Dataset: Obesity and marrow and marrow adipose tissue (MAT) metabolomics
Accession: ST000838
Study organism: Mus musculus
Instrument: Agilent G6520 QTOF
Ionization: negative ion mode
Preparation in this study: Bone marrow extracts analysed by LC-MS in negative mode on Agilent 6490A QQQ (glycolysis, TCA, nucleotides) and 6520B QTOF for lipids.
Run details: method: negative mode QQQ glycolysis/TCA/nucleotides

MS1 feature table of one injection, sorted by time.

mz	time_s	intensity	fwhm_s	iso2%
806.568	118	2.2e3	13	-
750.534	118	2.2e3	14	-
714.555	118	2.2e3	13	-
553.320	118	2.1e3	22	-
285.224	118	2.1e3	10	-
483.242	118	2.1e3	14	-
749.522	118	2.0e3	12	-
486.299	118	2.0e3	14	-
419.244	118	1.8e3	10	-
588.454	118	1.6e3	18	-
522.355	118	1.6e3	25	-
570.342	118	1.6e3	29	-
604.348	119	5.4e3	22	-
788.553	119	5.3e3	14	-
157.123	119	4.2e3	16	-
642.496	119	4.0e3	14	-
700.541	119	3.7e3	9	-
253.217	119	3.7e3	12	-
784.585	119	3.6e3	13	-
680.594	119	3.5e3	15	-
600.513	119	3.4e3	16	74
654.559	119	3.4e3	15	-
721.484	119	3.2e3	13	-
727.529	119	2.8e3	13	-
848.622	119	2.8e3	14	-
812.550	119	2.7e3	11	-
277.217	119	2.3e3	10	-
329.175	119	2.3e3	16	-
782.645	119	2.3e3	8	-
655.525	119	2.1e3	13	-
681.589	119	2.1e3	14	-
754.539	119	2.0e3	9	-
443.352	119	2.0e3	14	-
478.296	119	1.9e3	17	-
592.567	119	1.9e3	13	-
755.520	119	1.8e3	9	-
467.236	119	1.7e3	7	-
620.600	120	4.3e3	13	27
313.120	120	4.2e3	20	-
780.555	120	4.1e3	13	-
459.252	120	3.6e3	32	-
634.615	120	3.2e3	12	-
463.279	120	3.1e3	32	-
708.651	120	2.9e3	14	-
736.532	120	2.7e3	15	-
668.569	120	2.5e3	16	-
614.461	120	2.4e3	16	-
722.502	120	2.3e3	14	-
564.537	120	2.1e3	10	-
345.151	120	2.0e3	24	-
629.517	120	2.0e3	8	-
541.312	120	1.9e3	21	-
449.243	120	1.9e3	14	-
752.550	120	1.8e3	9	-
630.536	120	1.8e3	10	-
165.043	120	1.7e3	11	-
451.242	120	1.7e3	18	-
588.278	120	1.6e3	12	-
670.588	121	5.7e3	17	-
181.072	121	4.2e3	19	-
505.299	121	2.8e3	19	-
464.283	121	2.6e3	32	-
438.271	121	2.5e3	23	-
294.070	121	2.5e3	18	-
626.351	121	2.4e3	14	-
339.230	121	2.0e3	10	-
425.217	121	1.6e3	8	-
416.360	122	2.3e3	8	-
606.346	122	1.7e3	23	-
113.056	123	4.3e3	18	-
256.065	123	2.5e3	11	-
576.315	123	1.9e3	19	-
411.226	123	1.7e3	8	-
118.904	123	1.7e3	11	-
377.088	124	4.2e3	23	-
687.573	124	2.7e3	7	-
161.046	124	1.6e3	36	-
316.118	125	3.6e3	18	-
594.373	125	2.8e3	16	-
518.318	125	2.6e3	31	-
529.298	125	2.4e3	12	-
550.316	125	2.1e3	17	-
469.232	125	2.1e3	13	-
614.336	125	2.0e3	9	-
591.336	125	1.9e3	11	-
242.081	126	6.5e3	17	-
292.073	126	6.2e3	18	-
590.345	126	5.1e3	15	-
506.325	126	4.1e3	33	-
592.361	126	3.0e3	15	-
564.337	126	2.5e3	17	-
155.072	126	2.3e3	20	-
407.213	126	2.2e3	12	-
605.347	126	2.2e3	11	-
379.088	126	1.7e3	12	-
485.231	126	1.7e3	17	-
540.339	127	4.5e3	25	-
85.030	127	2.6e3	14	-
241.107	127	2.1e3	21	-
507.312	127	1.7e3	7	-
150.056	128	4.6e3	8	-
151.059	128	2.9e3	17	-
143.036	128	2.9e3	14	-
146.026	128	2.7e3	8	-
101.024	128	2.1e3	18	-
207.077	128	1.8e3	9	-
339.228	128	1.8e3	8	-
108.996	129	2.8e3	17	-
804.563	130	1.7e3	13	-
144.046	132	4.0e3	9	-
200.044	132	2.9e3	13	-
672.590	132	2.0e3	6	-
257.079	132	1.7e3	11	-
513.242	132	1.7e3	13	-
680.575	132	1.6e3	7	-
381.135	133	3.2e3	9	-
413.184	133	2.3e3	10	-
355.150	133	2.1e3	10	-
425.182	133	1.9e3	8	-
197.025	133	1.7e3	10	-
698.611	133	1.7e3	7	89
219.041	134	6.2e3	10	-
256.061	134	5.1e3	10	-
89.025	134	3.4e3	18	-
371.148	134	3.0e3	8	-
485.220	134	2.9e3	11	100
383.147	134	2.9e3	12	-
489.217	134	2.7e3	7	-
258.063	134	2.3e3	13	-
441.191	134	2.2e3	12	-
483.216	134	2.2e3	9	-
447.199	134	2.0e3	8	-
575.265	134	2.0e3	10	-
541.264	134	2.0e3	8	-
245.056	134	1.9e3	8	-
353.142	134	1.9e3	10	-
593.268	134	1.9e3	12	-
223.955	134	1.8e3	7	-
275.058	134	1.8e3	9	-
513.233	134	1.7e3	7	-
617.296	134	1.6e3	11	-
439.196	134	1.6e3	9	-
221.956	134	1.6e3	7	-
395.167	135	5.6e3	10	-
429.189	135	3.7e3	11	-
519.226	135	3.7e3	8	-
427.180	135	3.7e3	9	-
443.182	135	3.6e3	8	-
369.139	135	3.5e3	11	-
431.183	135	2.9e3	9	-
501.218	135	2.8e3	10	-
415.180	135	2.6e3	7	-
471.211	135	2.6e3	7	-
517.228	135	2.5e3	8	-
457.192	135	2.5e3	8	100
505.226	135	2.5e3	7	-
401.183	135	2.3e3	9	-
367.122	135	2.2e3	5	-
455.192	135	2.2e3	4	-
295.067	135	2.1e3	6	-
515.235	135	2.1e3	9	-
469.221	135	2.0e3	12	-
499.222	135	1.9e3	8	-
543.260	135	1.9e3	9	-
357.147	135	1.8e3	8	-
473.211	135	1.7e3	10	-
585.344	136	6.6e3	10	-
293.057	136	5.8e3	10	-
134.894	136	5.7e3	10	43
174.056	136	4.7e3	7	-
111.020	136	4.2e3	12	-
445.187	136	3.6e3	8	-
503.230	136	3.2e3	8	-
247.046	136	2.3e3	10	-
385.154	136	2.3e3	7	-
124.008	136	2.1e3	7	-
577.269	136	1.8e3	9	-
116.929	137	3.9e3	10	-
502.275	140	6.6e3	8	-
544.323	140	6.3e3	7	-
211.084	140	4.2e3	12	-
709.507	140	4.0e3	6	53
546.316	140	2.4e3	16	-
514.307	140	2.4e3	8	-
735.530	141	6.6e3	7	-
830.575	141	2.9e3	8	-
293.141	141	1.9e3	5	-
127.925	141	1.9e3	5	-
804.541	142	6.6e3	5	-
734.532	142	6.5e3	5	-
506.327	142	6.4e3	7	-
814.540	142	6.0e3	6	-
759.561	142	5.9e3	4	-
758.541	142	5.5e3	4	-
786.527	142	5.1e3	3	-
832.564	142	4.6e3	5	-
626.353	142	4.1e3	4	72
496.316	142	4.1e3	5	-
518.326	142	3.8e3	5	-
733.542	142	3.7e3	4	-
